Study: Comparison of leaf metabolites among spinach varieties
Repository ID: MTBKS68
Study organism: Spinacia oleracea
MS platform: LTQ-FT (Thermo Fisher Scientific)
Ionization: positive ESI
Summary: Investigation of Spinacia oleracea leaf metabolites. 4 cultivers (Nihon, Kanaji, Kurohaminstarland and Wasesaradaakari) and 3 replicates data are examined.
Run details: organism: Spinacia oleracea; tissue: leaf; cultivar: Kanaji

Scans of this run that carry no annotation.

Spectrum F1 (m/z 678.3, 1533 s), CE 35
-----
359.0 8
383.0 7
463.5 13
507.0 14
521.2 21
523.3 7
557.0 7
602.6 37
610.1 12
616.4 19
627.1 17
628.0 38
642.2 8
646.3 100
651.8 35
654.8 37
659.5 16
660.3 93
-----

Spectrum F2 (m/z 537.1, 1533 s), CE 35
-----
361.1 100
-----

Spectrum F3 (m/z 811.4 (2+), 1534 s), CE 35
-----
666.1 15
680.2 65
681.0 16
722.8 15
728.1 8
736.7 100
737.5 43
788.5 31
793.5 8
794.2 5
995.3 5
1065.3 6
1066.4 8
1164.5 9
1165.4 21
1166.6 9
1221.6 6
1222.5 8
-----

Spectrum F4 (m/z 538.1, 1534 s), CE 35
-----
361.1 100
362.1 32
-----

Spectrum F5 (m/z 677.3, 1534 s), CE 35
-----
317.2 6
462.2 12
520.3 6
595.8 6
609.1 7
627.2 35
641.2 7
645.3 100
659.1 57
-----

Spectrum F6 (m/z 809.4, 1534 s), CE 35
-----
569.4 12
583.4 12
589.4 13
633.0 75
680.5 44
681.3 24
695.4 11
697.5 20
698.3 18
742.9 61
764.0 13
765.8 30
773.1 13
780.2 100
781.3 67
790.5 43
791.4 26
797.7 26
-----

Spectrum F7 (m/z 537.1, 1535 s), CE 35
-----
361.1 100
-----

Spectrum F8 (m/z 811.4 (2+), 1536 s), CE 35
-----
666.3 9
667.0 5
680.2 46
681.0 12
722.8 12
728.0 5
736.9 100
738.0 5
788.3 14
789.1 8
793.5 8
1066.5 6
1164.5 8
1165.5 14
1166.5 4
1222.6 9
-----

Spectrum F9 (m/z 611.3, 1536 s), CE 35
-----
195.3 12
196.2 6
236.3 7
366.2 11
367.4 13
369.3 8
370.2 7
397.2 44
398.3 63
399.3 84
436.2 7
437.2 12
438.1 11
448.3 24
449.2 58
450.2 100
579.2 45
594.3 7
-----

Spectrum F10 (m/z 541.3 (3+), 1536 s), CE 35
-----
491.4 10
497.9 4
509.6 9
679.9 5
736.5 100
-----

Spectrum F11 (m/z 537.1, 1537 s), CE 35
-----
361.1 100
-----

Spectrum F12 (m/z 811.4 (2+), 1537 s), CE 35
-----
666.2 18
680.2 56
681.0 18
722.7 13
723.7 6
728.1 6
736.8 100
737.4 27
788.5 29
793.6 10
995.4 5
1065.4 5
1066.4 8
1164.5 10
1165.5 24
1166.6 6
1221.4 4
1222.4 9
-----

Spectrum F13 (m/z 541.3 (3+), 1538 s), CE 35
-----
491.4 12
498.1 5
509.7 9
680.1 5
736.5 100
-----

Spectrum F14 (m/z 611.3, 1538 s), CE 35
-----
195.2 16
196.1 7
236.1 8
365.2 7
366.2 12
367.3 18
369.2 9
370.1 6
397.3 35
398.2 78
399.3 88
437.2 11
438.3 17
448.2 26
449.2 78
450.2 100
578.6 8
579.2 44
-----

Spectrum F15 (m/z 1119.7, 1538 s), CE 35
-----
550.5 27
664.2 28
691.6 100
731.9 11
777.4 22
799.5 15
888.7 72
1032.4 7
1051.1 65
1083.2 11
1084.6 51
1086.7 38
-----

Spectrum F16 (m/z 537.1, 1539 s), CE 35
-----
361.1 100
-----

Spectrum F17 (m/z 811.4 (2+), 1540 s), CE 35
-----
666.2 16
666.9 6
680.2 56
680.9 11
723.0 18
727.7 4
736.8 100
737.5 32
788.3 17
789.0 8
793.5 10
1065.4 7
1066.5 10
1164.5 10
1165.4 20
1166.4 8
1222.5 8
-----

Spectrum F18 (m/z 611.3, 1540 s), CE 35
-----
195.2 11
196.1 9
366.4 13
367.3 12
368.3 7
369.2 8
370.3 9
397.2 38
398.2 62
399.3 98
436.4 11
437.3 8
438.1 13
448.2 22
449.3 79
450.2 100
579.3 62
593.1 8
-----

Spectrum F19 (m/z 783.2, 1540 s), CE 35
-----
343.1 4
344.2 14
359.0 100
607.0 6
-----

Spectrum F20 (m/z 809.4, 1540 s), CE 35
-----
272.4 20
396.4 13
492.1 16
552.4 15
680.3 19
686.9 16
731.6 16
732.4 12
748.4 14
764.6 13
780.4 100
781.5 33
784.0 30
790.3 29
791.4 47
792.2 13
795.2 18
796.6 27
-----

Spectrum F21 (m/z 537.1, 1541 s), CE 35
-----
361.1 100
-----

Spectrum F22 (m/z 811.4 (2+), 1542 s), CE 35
-----
666.4 18
679.8 14
680.5 52
722.7 13
723.4 5
728.1 6
736.7 100
737.5 26
788.3 16
789.0 7
793.6 8
1065.4 5
1066.4 6
1164.7 12
1165.5 15
1166.6 4
1221.7 4
1222.6 8
-----

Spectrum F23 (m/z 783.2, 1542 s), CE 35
-----
344.0 12
359.0 100
607.1 6
-----

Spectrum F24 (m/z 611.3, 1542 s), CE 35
-----
195.1 10
196.2 8
197.1 8
236.2 8
366.2 8
367.3 12
369.2 8
370.3 6
397.2 42
398.2 64
399.2 79
437.2 7
438.1 11
448.1 18
449.2 72
450.2 100
579.2 40
593.3 7
-----

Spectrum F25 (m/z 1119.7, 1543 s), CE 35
-----
520.2 44
592.9 40
775.3 19
781.4 100
813.7 16
941.5 42
1074.9 28
1086.3 22
1101.5 39
-----

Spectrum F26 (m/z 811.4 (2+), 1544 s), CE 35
-----
666.2 9
679.8 7
680.5 40
722.8 10
723.5 6
728.1 8
736.9 100
738.0 5
788.3 15
789.0 7
793.6 8
1066.5 8
1164.6 8
1165.5 13
1222.5 6
-----

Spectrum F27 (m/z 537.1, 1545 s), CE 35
-----
347.1 4
361.1 100
-----

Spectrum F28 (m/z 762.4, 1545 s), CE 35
-----
453.3 50
600.2 100
-----

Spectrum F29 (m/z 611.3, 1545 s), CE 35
-----
195.2 14
196.2 13
197.3 7
237.1 6
366.3 12
367.2 12
369.2 9
370.3 10
397.1 39
398.2 77
399.3 96
436.2 8
437.1 10
438.1 14
448.2 28
449.2 86
450.2 100
579.3 40
-----

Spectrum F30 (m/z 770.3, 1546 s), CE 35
-----
265.2 5
305.1 6
307.0 6
325.2 46
337.2 16
355.2 11
391.1 8
415.1 7
492.2 74
522.2 33
537.0 8
554.9 8
740.1 100
753.4 6
-----

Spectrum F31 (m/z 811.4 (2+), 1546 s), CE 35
-----
666.5 8
679.9 13
680.5 32
723.0 11
728.6 5
736.9 100
788.5 20
793.2 5
794.1 6
1066.5 5
1164.7 7
1165.6 13
1166.6 4
1222.5 6
-----

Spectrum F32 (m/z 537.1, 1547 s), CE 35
-----
347.1 12
361.1 100
-----

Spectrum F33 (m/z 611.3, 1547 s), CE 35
-----
195.1 18
196.2 14
236.2 9
366.2 12
367.2 10
369.2 11
370.3 10
397.2 43
398.2 85
399.3 96
437.4 14
438.2 8
448.2 19
449.3 96
450.3 100
578.9 19
579.5 34
593.1 10
-----

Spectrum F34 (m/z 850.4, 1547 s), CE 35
-----
527.2 25
674.2 13
703.2 100
775.4 6
832.2 8
-----

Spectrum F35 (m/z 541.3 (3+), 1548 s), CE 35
-----
491.3 14
497.8 5
509.6 9
525.4 6
679.8 4
736.5 100
737.4 5
-----

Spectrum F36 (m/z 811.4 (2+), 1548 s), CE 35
-----
666.2 21
680.2 60
680.9 15
722.9 16
736.7 100
737.5 29
788.5 25
793.2 4
794.0 10
1066.4 5
1164.5 5
1165.5 21
1166.5 5
1222.6 6
1223.5 4
-----

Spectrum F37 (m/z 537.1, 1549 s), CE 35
-----
347.1 19
361.1 100
-----

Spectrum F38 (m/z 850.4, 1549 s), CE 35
-----
527.3 28
600.3 4
674.2 9
703.2 100
775.2 6
832.2 7
-----

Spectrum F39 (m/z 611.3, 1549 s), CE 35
-----
195.2 14
196.2 10
236.3 8
365.3 8
366.3 9
367.2 12
369.2 10
370.2 9
397.2 38
398.2 75
399.2 82
437.1 10
438.1 12
448.3 29
449.2 68
450.3 100
578.1 8
579.3 39
-----

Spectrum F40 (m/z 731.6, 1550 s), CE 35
-----
229.1 83
558.0 27
558.7 24
614.6 34
630.0 27
634.3 47
661.9 48
666.2 100
673.3 31
682.4 34
689.2 68
690.0 46
695.5 38
706.4 34
709.6 93
712.2 44
713.3 36
719.9 33
-----

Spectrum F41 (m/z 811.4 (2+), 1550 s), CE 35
-----
666.2 14
666.9 6
680.2 57
680.9 14
722.9 22
728.0 7
736.8 100
737.5 30
788.4 27
793.6 13
1065.5 4
1066.4 8
1164.6 11
1165.5 20
1166.5 7
1221.5 4
1222.5 8
-----

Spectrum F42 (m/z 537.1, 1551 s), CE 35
-----
347.1 21
361.1 100
-----

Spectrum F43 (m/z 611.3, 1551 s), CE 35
-----
195.2 21
196.1 10
236.4 8
366.3 11
367.2 13
369.1 10
370.1 11
397.2 42
398.2 77
399.2 91
436.5 9
437.3 13
438.1 10
448.4 25
449.3 79
450.3 100
578.5 13
579.3 46
-----

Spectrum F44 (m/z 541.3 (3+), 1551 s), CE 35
-----
491.3 13
497.9 7
509.6 8
525.6 5
680.0 5
736.5 100
737.4 4
-----

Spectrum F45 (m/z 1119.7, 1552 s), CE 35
-----
714.0 15
733.1 7
925.2 6
1056.5 16
1081.8 13
1089.1 100
-----

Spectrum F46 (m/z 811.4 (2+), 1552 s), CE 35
-----
666.4 10
679.8 9
680.4 41
722.9 15
728.1 5
736.9 100
788.5 19
794.0 6
1066.4 7
1164.4 5
1165.5 18
1166.5 5
1222.6 6
-----

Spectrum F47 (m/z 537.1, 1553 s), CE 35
-----
347.1 14
361.1 100
-----

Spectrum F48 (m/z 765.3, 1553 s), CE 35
-----
401.2 5
550.2 21
576.1 42
594.1 6
608.1 60
673.2 5
689.3 8
697.2 7
705.1 9
715.1 18
729.1 12
733.2 100
747.1 11
-----

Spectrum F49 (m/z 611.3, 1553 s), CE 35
-----
195.2 11
196.2 8
237.2 5
366.2 9
367.3 10
368.2 6
369.3 8
370.2 11
397.2 44
398.2 71
399.2 91
436.2 8
437.2 12
438.1 13
448.2 18
449.2 79
450.2 100
579.3 48
-----

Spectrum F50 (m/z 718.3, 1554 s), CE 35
-----
313.2 15
379.1 6
388.0 16
467.2 8
491.0 6
498.2 7
513.3 10
533.4 9
542.3 11
564.2 64
571.3 11
579.2 22
586.2 28
628.9 9
630.1 15
652.1 100
670.7 10
700.1 15
-----

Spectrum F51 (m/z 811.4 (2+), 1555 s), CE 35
-----
666.1 16
666.9 4
680.4 56
723.0 16
728.1 4
736.3 9
737.0 100
788.5 19
793.5 8
794.4 4
1066.5 6
1164.6 10
1165.6 17
1221.6 4
1222.5 8
-----

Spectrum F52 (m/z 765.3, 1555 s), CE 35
-----
401.2 4
550.1 23
576.1 45
594.1 6
608.1 69
673.3 7
689.1 7
697.1 9
705.2 10
715.1 15
729.2 13
733.2 100
747.1 11
-----

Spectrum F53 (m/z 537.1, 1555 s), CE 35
-----
347.1 6
361.1 100
-----

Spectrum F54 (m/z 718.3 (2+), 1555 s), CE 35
-----
467.1 15
513.3 33
541.1 16
542.0 15
564.1 100
579.1 13
586.2 22
629.2 18
652.1 82
700.1 23
704.2 12
775.1 12
801.2 19
849.3 40
933.2 17
995.6 19
1127.2 18
1303.3 43
-----

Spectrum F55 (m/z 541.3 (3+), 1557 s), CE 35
-----
491.4 10
498.0 5
509.8 8
525.5 5
680.0 4
736.5 100
-----

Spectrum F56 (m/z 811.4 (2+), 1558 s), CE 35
-----
666.2 20
666.9 5
680.2 65
680.9 24
723.0 23
728.0 8
736.7 100
737.4 46
788.5 26
793.5 13
1065.4 5
1066.4 10
1164.5 10
1165.5 21
1166.5 8
1221.9 8
1222.6 7
1223.5 5
-----

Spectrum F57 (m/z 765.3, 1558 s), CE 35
-----
550.2 22
576.2 45
594.2 5
608.1 68
673.2 7
689.2 6
697.3 6
705.1 10
715.2 15
729.3 10
733.2 100
747.1 9
-----

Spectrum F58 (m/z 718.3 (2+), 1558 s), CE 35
-----
458.2 14
467.2 19
513.2 18
548.7 11
551.1 16
564.3 58
579.1 40
586.1 14
630.1 15
652.1 100
691.6 12
700.3 15
804.5 12
849.4 27
995.3 16
1127.0 13
1128.0 13
1303.4 38
-----

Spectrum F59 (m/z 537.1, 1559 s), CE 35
-----
361.1 100
-----

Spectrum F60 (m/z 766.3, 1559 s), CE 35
-----
401.2 4
550.1 6
551.2 22
576.2 9
577.1 23
595.1 4
608.0 15
609.1 47
674.2 8
680.3 5
698.1 12
706.3 6
716.2 19
730.2 14
733.4 15
734.2 100
748.1 9
-----

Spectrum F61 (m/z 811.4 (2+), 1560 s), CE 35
-----
666.2 15
680.2 41
681.0 12
722.7 6
723.5 6
728.0 4
736.9 100
788.4 16
793.5 11
1066.6 6
1164.5 7
1165.5 16
1222.7 5
-----

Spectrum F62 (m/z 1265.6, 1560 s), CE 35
-----
499.1 42
590.5 30
594.5 85
607.4 37
872.2 19
921.8 30
1013.6 18
1065.8 100
1085.3 46
1189.1 44
1245.0 84
1247.0 29
1249.4 82
-----

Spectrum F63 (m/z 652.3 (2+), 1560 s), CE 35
-----
347.3 10
348.1 21
498.1 73
504.2 18
513.2 100
533.2 6
564.2 12
571.2 18
586.2 31
633.9 12
639.9 8
699.3 7
788.7 7
893.9 7
959.1 17
977.2 16
995.2 34
1171.0 6
-----

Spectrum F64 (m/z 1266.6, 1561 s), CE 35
-----
412.2 9
1149.5 11
1194.0 26
1203.1 100
1235.9 16
1248.0 13
1248.9 8
1253.4 17
-----

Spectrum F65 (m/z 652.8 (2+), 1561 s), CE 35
-----
347.1 9
348.1 7
425.2 7
491.0 8
498.2 57
498.9 16
504.4 18
513.2 100
513.8 32
564.2 16
571.3 27
586.4 48
629.5 10
959.2 11
977.3 10
978.3 7
995.2 30
996.2 18
-----

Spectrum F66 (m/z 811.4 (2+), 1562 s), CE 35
-----
666.2 16
666.9 4
680.2 61
680.9 13
723.0 20
727.7 5
736.8 100
737.5 31
788.3 21
789.0 8
793.6 9
1065.5 6
1066.5 7
1164.5 7
1165.5 18
1166.5 6
1221.5 5
1222.5 9
-----

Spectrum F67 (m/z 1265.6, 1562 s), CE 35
-----
642.2 4
657.1 8
810.7 14
811.5 30
819.6 10
1184.0 6
1214.9 100
1243.1 5
-----

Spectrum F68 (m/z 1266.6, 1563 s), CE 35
-----
625.1 8
689.3 6
705.4 11
829.1 43
891.5 8
900.4 12
961.6 16
1084.2 30
1214.8 100
1229.1 93
1240.6 54
1246.2 18
1249.4 40
-----

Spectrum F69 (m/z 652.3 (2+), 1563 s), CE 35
-----
313.1 8
347.1 31
348.2 31
498.2 97
504.3 15
513.2 100
563.7 8
564.4 10
571.2 24
586.2 37
630.2 8
631.1 8
801.1 10
959.1 17
977.2 16
995.2 42
1141.3 9
1171.2 8
-----

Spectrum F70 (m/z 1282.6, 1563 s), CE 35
-----
650.6 36
777.3 62
982.8 35
1023.5 33
1148.2 100
-----

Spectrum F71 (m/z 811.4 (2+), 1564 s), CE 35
-----
666.2 14
680.2 54
680.9 10
722.7 13
728.0 6
736.7 100
737.4 20
788.2 16
789.0 7
793.5 10
1065.4 5
1066.4 6
1164.5 11
1165.6 16
1166.6 4
1221.4 5
1222.5 6
-----

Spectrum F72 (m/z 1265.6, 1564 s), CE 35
-----
495.3 8
818.5 19
1025.0 8
1120.2 27
1182.4 100
1233.3 16
1244.3 75
-----

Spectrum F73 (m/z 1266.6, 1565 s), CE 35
-----
1241.1 90
1247.3 100
-----

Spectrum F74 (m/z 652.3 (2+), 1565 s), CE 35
-----
347.2 67
348.2 100
498.2 45
504.2 12
513.4 79
524.1 15
564.3 16
571.2 12
586.1 21
620.3 9
634.2 10
638.1 8
695.6 8
721.4 8
789.2 11
959.2 14
977.4 11
995.1 29
-----
